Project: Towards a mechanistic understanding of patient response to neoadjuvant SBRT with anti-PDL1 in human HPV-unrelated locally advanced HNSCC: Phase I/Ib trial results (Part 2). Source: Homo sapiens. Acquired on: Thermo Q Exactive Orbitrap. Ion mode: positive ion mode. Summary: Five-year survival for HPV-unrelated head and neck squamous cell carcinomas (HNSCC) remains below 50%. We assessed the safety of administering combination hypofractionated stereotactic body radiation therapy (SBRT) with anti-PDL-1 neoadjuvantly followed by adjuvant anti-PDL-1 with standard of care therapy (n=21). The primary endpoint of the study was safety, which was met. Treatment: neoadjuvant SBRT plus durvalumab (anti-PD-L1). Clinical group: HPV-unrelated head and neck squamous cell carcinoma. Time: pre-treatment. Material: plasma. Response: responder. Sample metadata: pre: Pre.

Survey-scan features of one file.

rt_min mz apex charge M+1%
3.10 151.123 2.4e3 - -
3.10 164.143 1.6e3 - -
3.10 71.060 1.6e4 - -
3.10 117.066 6.8e3 - -
3.10 256.263 5.1e3 - -
3.10 340.348 2.3e3 - -
3.10 834.654 1.9e3 - -
3.11 140.082 6.1e4 - -
3.11 179.093 1.2e4 - -
3.11 136.087 7.5e3 - -
3.12 99.055 2.0e4 - -
3.12 85.040 1.9e4 - -
3.12 299.110 2.9e3 - -
3.12 172.103 2.2e3 - -
3.12 98.512 1.4e3 - -
3.12 272.258 1.2e3 - -
3.12 72.081 1.2e3 - -
3.13 124.087 3.2e5 - -
3.13 102.091 7.5e4 1 5
3.13 102.066 3.5e4 - -
3.13 100.076 3.1e4 - -
3.13 114.091 2.3e4 1 10
3.13 100.112 1.1e4 - -
3.13 173.078 9.4e3 - -
3.13 139.915 7.8e3 - -
3.13 122.924 6.4e3 - -
3.13 128.107 5.7e3 - -
3.13 112.896 5.2e3 - -
3.13 143.118 4.9e3 - -
3.13 132.035 4.1e3 - -
3.13 103.050 3.7e3 - -
3.13 228.232 2.8e3 - -
3.13 89.115 2.7e3 - -
3.13 326.378 2.5e3 - -
3.13 229.199 2.4e3 - -
3.13 90.091 2.4e3 - -
3.13 226.159 2.0e3 - -
3.13 343.285 1.9e3 - -
3.13 562.326 1.7e3 - -
3.13 125.107 1.6e3 - -
3.13 112.020 1.2e3 - -
3.14 103.955 1.0e5 - -
3.14 521.342 7.4e4 - -
3.14 105.953 4.0e4 - -
3.14 104.107 1.5e4 - -
3.14 79.990 7.9e3 - -
3.14 135.084 6.2e3 - -
3.14 199.180 3.5e3 - -
3.14 172.152 3.4e3 - -
3.14 384.347 1.8e3 - -
3.15 328.321 5.9e3 - -
3.15 139.086 2.7e3 - -
3.15 570.355 2.4e3 - -
3.15 364.357 2.2e3 - -
3.15 148.987 1.7e3 - -
3.16 172.169 1.6e3 - -
3.16 129.102 1.6e3 - -
3.17 105.953 4.5e4 - -
3.17 137.096 2.8e3 - -
3.17 550.627 2.7e3 - -
3.17 610.308 2.4e3 - -
3.17 438.379 2.2e3 - -
3.17 151.097 1.8e3 - -
3.17 285.334 1.7e3 - -
3.17 201.073 1.4e3 - -
3.17 198.127 1.2e3 - -
3.18 119.089 2.6e3 - -
3.18 746.604 2.5e3 - -
3.18 97.040 1.4e3 - -
3.19 134.071 7.4e3 - -
3.19 149.082 7.2e3 - -
3.19 175.098 5.3e3 - -
3.19 135.066 5.1e3 - -
3.19 177.077 4.5e3 - -
3.19 182.022 1.9e3 - -
3.20 520.339 2.8e5 - -
3.20 542.321 9.5e4 1 27
3.20 125.090 2.1e4 - -
3.20 136.087 1.4e4 - -
3.20 522.345 1.3e4 1 20
3.20 600.279 8.8e3 1 53
3.20 152.082 7.9e3 - -
3.20 310.310 7.4e3 - -
3.20 769.557 6.7e3 - -
3.20 558.295 5.0e3 - -
3.20 706.537 3.5e3 - -
3.20 819.572 3.3e3 - -
3.20 815.691 3.1e3 - -
3.20 766.537 2.7e3 1 50
3.20 727.566 2.5e3 - -
3.20 784.076 2.4e3 - -
3.20 792.588 2.4e3 - -
3.20 779.538 2.4e3 - -
3.20 788.669 2.1e3 - -
3.20 790.621 2.0e3 - -
3.20 717.589 1.9e3 - -
3.20 151.086 1.5e3 - -
3.21 81.045 1.5e5 - -
3.21 113.071 9.2e4 - -
3.21 140.082 8.2e4 - -
3.21 99.055 5.0e4 - -
3.21 100.063 3.5e4 - -
3.21 163.098 2.5e4 - -
3.21 71.060 1.9e4 - -
3.21 98.071 1.6e4 - -
3.21 409.330 1.4e4 - -
3.21 72.068 1.0e4 - -
3.21 110.071 8.1e3 - -
3.21 431.312 7.7e3 - -
3.21 117.066 7.5e3 - -
3.21 68.050 6.7e3 - -
3.21 96.055 5.5e3 - -
3.21 85.076 5.5e3 - -
3.21 82.065 5.3e3 - -
3.21 108.056 4.7e3 - -
3.21 96.068 4.5e3 - -
3.21 107.060 4.3e3 - -
3.21 153.090 3.5e3 - -
3.21 174.090 3.2e3 - -
3.21 165.077 3.1e3 - -
3.21 111.055 2.5e3 - -
3.21 798.595 1.8e3 - -
3.21 191.092 1.5e3 - -
3.22 776.557 2.3e3 - -
3.22 112.519 2.2e3 - -
3.22 219.976 3.1e3 - -
3.22 602.278 2.8e3 - -
3.22 793.557 2.6e3 - -
3.22 148.112 2.5e3 - -
3.22 868.542 2.3e3 - -
3.22 836.668 2.2e3 - -
3.22 783.515 1.9e3 - -
3.22 797.527 1.8e3 - -
3.22 508.375 1.5e3 - -
3.22 195.157 1.5e3 - -
3.23 179.933 6.0e3 - -
3.23 159.076 3.7e3 - -
3.23 75.055 3.4e3 - -
3.23 132.035 2.9e3 - -
3.23 94.052 2.8e3 - -
3.23 131.081 2.5e3 - -
3.23 86.060 2.4e3 - -
3.23 112.112 1.5e3 - -
3.23 178.949 1.2e3 - -
3.24 148.993 5.3e3 - -
3.24 375.214 3.3e3 - -
3.24 226.951 2.7e3 - -
3.24 745.556 2.0e3 - -
3.24 164.143 1.8e3 - -
3.25 106.001 3.1e3 - -
3.25 824.554 3.1e3 - -
3.25 118.050 2.8e3 - -
3.25 103.075 2.6e3 - -
3.25 184.112 2.4e3 - -
3.25 839.512 2.2e3 - -
3.25 172.975 2.1e3 - -
3.25 781.052 1.9e3 - -
3.25 212.164 1.7e3 - -
3.25 273.167 1.5e3 - -
3.25 139.050 1.4e3 - -
3.27 105.953 5.0e4 - -
3.27 104.107 2.5e4 - -
3.27 79.990 1.0e4 - -
3.27 122.924 8.8e3 - -
3.27 112.896 6.7e3 - -
3.27 838.509 6.0e3 - -
3.27 791.538 4.1e3 - -
3.27 282.168 3.7e3 - -
3.27 862.509 2.9e3 - -
3.27 336.326 2.4e3 - -
3.27 794.060 2.3e3 - -
3.27 343.286 1.5e3 - -
3.27 165.925 1.3e3 - -
3.27 443.334 1.3e3 - -
3.28 538.482 2.0e3 - -
3.29 81.045 1.3e5 - -
3.29 99.055 4.4e4 - -
3.29 98.071 2.1e4 - -
3.29 71.060 1.9e4 - -
3.29 72.044 7.7e3 - -
3.29 100.039 7.1e3 - -
3.29 196.865 3.5e3 - -
3.29 82.052 3.1e3 - -
3.29 197.103 2.8e3 - -
3.29 98.512 1.8e3 - -
3.29 169.977 1.4e3 - -
3.29 70.065 1.2e3 - -
3.30 84.064 9.0e4 - -
3.30 140.082 8.0e4 1 7
3.30 179.093 3.1e4 1 11
3.30 163.098 3.0e4 - -
3.30 85.040 2.8e4 - -
3.30 122.071 2.3e4 - -
3.30 136.087 2.1e4 - -
3.30 138.066 1.7e4 - -
3.30 161.082 1.3e4 - -
3.30 124.050 1.2e4 - -
3.30 110.071 9.3e3 - -
3.30 120.055 7.8e3 - -
3.30 135.079 7.7e3 - -
3.30 152.082 7.7e3 - -
3.30 114.074 5.9e3 - -
3.30 160.074 5.9e3 - -
3.30 218.103 5.4e3 - -
3.30 177.077 5.2e3 - -
3.30 188.093 4.3e3 - -
3.30 150.066 4.2e3 - -
3.30 154.097 3.9e3 - -
3.30 198.862 3.7e3 - -
3.30 147.066 3.5e3 - -
3.30 153.090 3.2e3 - -
3.30 126.066 3.2e3 - -
3.30 111.055 3.2e3 - -
3.30 138.995 2.9e3 - -
3.30 193.108 2.9e3 - -
3.30 131.082 2.6e3 - -
3.30 120.102 2.3e3 - -
3.30 132.034 2.2e3 - -
3.30 182.022 2.2e3 - -
3.30 175.954 1.6e3 - -
3.30 230.140 1.3e3 - -
3.31 181.930 3.8e3 - -
3.31 202.109 3.7e3 - -
3.31 103.069 1.4e3 - -
3.32 108.056 8.8e3 - -
3.32 137.082 8.6e3 - -
3.32 148.087 6.1e3 - -
3.32 165.077 4.4e3 - -
3.32 150.103 3.1e3 - -
3.32 89.507 2.8e3 - -
3.32 115.050 2.1e3 - -
3.33 110.020 2.6e4 - -
3.33 726.560 6.7e3 - -
3.33 790.535 5.7e3 - -
3.33 430.376 4.0e3 - -
3.33 151.123 3.2e3 - -
3.33 143.981 2.0e3 - -
3.33 296.295 1.9e3 - -
3.33 293.097 1.9e3 - -
3.33 792.586 1.5e3 - -
3.33 122.977 1.2e3 - -
3.33 110.521 2.2e3 - -
3.33 214.253 1.4e3 - -
3.33 550.628 1.2e3 - -
3.34 138.906 1.0e4 - -
3.34 190.902 2.2e3 - -
3.34 195.993 2.2e3 - -
3.34 158.986 1.5e3 - -
3.34 774.599 1.5e3 - -
3.34 85.067 1.5e3 - -
3.35 154.990 7.9e3 - -
3.35 76.039 4.8e3 - -
3.35 836.668 2.3e3 - -
3.35 676.545 1.6e3 - -
3.35 782.060 1.5e3 - -
3.35 99.092 1.5e3 - -
3.35 113.107 1.4e3 - -
3.36 182.985 9.1e3 - -
3.36 429.372 7.6e3 - -
3.36 132.035 3.6e3 - -
3.36 468.419 2.2e3 - -
3.36 90.055 1.7e3 - -
3.37 96.922 8.8e3 - -
3.37 163.001 5.7e3 - -
3.37 231.928 3.8e3 - -
3.37 162.907 3.6e3 - -
3.37 98.919 3.6e3 - -
3.37 106.950 2.7e3 - -
3.37 740.521 2.3e3 - -
3.37 90.091 1.8e3 - -
3.38 80.948 1.4e5 - -
3.38 82.945 4.1e4 - -
3.38 107.967 6.1e3 - -
3.38 158.964 5.1e3 - -
3.38 206.894 2.5e3 - -
3.38 208.891 1.6e3 - -
3.39 121.974 6.0e4 1 2
3.39 366.373 1.6e4 - -
3.39 284.294 8.9e3 - -
3.39 367.376 7.7e3 - -
3.39 140.904 7.0e3 - -
3.39 236.998 6.5e3 - -
3.39 194.117 4.2e3 - -
3.39 115.087 4.0e3 - -
3.39 148.935 3.7e3 - -
3.39 216.923 3.2e3 - -
3.39 110.522 2.5e3 - -
3.39 864.521 2.4e3 - -
3.39 777.560 2.0e3 - -
3.39 792.551 2.0e3 - -
3.39 129.958 1.7e3 - -
3.40 768.552 1.5e4 - -
3.40 689.558 5.7e3 1 41
3.40 203.933 5.1e3 - -
3.40 176.952 3.7e3 - -
3.40 796.076 3.4e3 - -
3.40 240.232 2.8e3 - -
3.40 604.311 2.5e3 - -
3.40 816.586 2.4e3 - -
3.40 825.558 2.0e3 - -
3.40 730.537 2.0e3 - -
3.40 616.176 1.9e3 - -
3.40 793.559 1.8e3 - -
3.40 196.017 1.6e3 - -
3.40 148.987 1.4e3 - -
3.40 770.508 1.4e3 - -
3.40 213.983 5.6e3 - -
3.40 130.533 3.4e3 - -
3.40 781.618 1.8e3 - -
3.40 394.352 1.2e3 - -
3.41 81.045 1.7e5 1 4
3.41 140.082 1.3e5 1 6
3.41 113.071 1.1e5 1 4
3.41 310.310 7.9e4 1 19
3.41 99.055 5.3e4 - -
3.41 179.093 4.2e4 - -
3.41 163.098 3.6e4 - -
3.41 122.071 3.4e4 - -
3.41 98.071 2.2e4 - -
3.41 136.087 2.1e4 - -
3.41 71.060 2.1e4 - -
3.41 166.097 2.0e4 - -
3.41 161.082 1.7e4 - -
3.41 84.044 1.4e4 - -
3.41 152.082 1.3e4 - -
3.41 120.056 1.1e4 - -
3.41 110.071 1.0e4 - -
3.41 149.082 9.5e3 - -
3.41 100.039 8.7e3 - -
3.41 134.071 8.4e3 - -
3.41 148.087 7.3e3 - -
3.41 109.076 6.6e3 - -
3.41 123.964 6.4e3 - -
3.41 153.090 6.0e3 - -
3.41 135.066 5.9e3 - -
3.41 87.055 4.8e3 - -
3.41 123.055 4.7e3 - -
3.41 112.063 4.4e3 - -
3.41 167.093 4.4e3 - -
3.41 150.103 3.9e3 - -
3.41 187.126 3.8e3 - -
3.41 224.011 3.1e3 - -
3.41 97.040 2.7e3 - -
3.41 867.543 2.6e3 - -
3.41 819.572 1.9e3 - -
3.41 126.102 1.9e3 - -
3.41 121.039 1.9e3 - -
3.41 184.133 1.8e3 - -
3.41 743.575 1.7e3 - -
3.41 773.588 1.4e3 - -
3.42 103.955 1.5e5 - -
3.42 105.953 6.5e4 1 2
3.42 100.063 4.1e4 - -
3.42 145.979 3.3e4 - -
3.42 171.100 2.7e4 - -
3.42 158.998 1.1e4 - -
3.42 72.044 7.3e3 - -
3.42 172.956 6.7e3 - -
3.42 240.121 6.6e3 - -
3.42 160.996 4.4e3 - -
3.42 225.196 4.2e3 - -
3.42 226.216 4.2e3 - -
3.42 138.102 3.8e3 - -
3.42 155.118 3.5e3 - -
3.42 727.564 3.1e3 - -
3.42 125.084 2.8e3 - -
3.42 205.017 2.8e3 - -
3.42 272.258 2.7e3 - -
3.42 746.509 2.5e3 - -
3.42 140.991 2.3e3 - -
3.42 746.604 2.2e3 - -
3.42 815.690 2.2e3 - -
3.42 172.169 2.1e3 - -
3.42 725.528 2.1e3 - -
3.42 93.057 2.0e3 - -
3.42 746.567 2.0e3 - -
3.42 744.587 2.0e3 - -
3.42 226.159 1.9e3 - -
3.42 208.015 1.9e3 - -
3.42 779.539 1.8e3 - -
3.42 230.140 1.8e3 - -
3.42 272.221 1.7e3 - -
3.42 324.326 1.6e3 - -
3.42 125.107 1.5e3 - -
3.42 838.625 1.4e3 - -
3.43 118.050 2.7e3 - -
3.43 214.180 2.6e3 - -
3.45 131.962 2.6e3 - -
3.45 229.199 2.6e3 - -
3.45 340.348 2.5e3 - -
3.45 364.357 2.5e3 - -
3.46 132.531 9.7e3 - -
3.46 111.522 4.8e3 - -
3.46 254.247 3.4e3 - -
3.46 171.943 3.1e3 - -
3.46 680.346 6.0e3 - -
3.46 227.154 2.2e3 - -
3.47 638.336 2.3e4 1 40
3.47 621.310 2.1e4 1 38
3.47 643.292 2.0e4 1 38
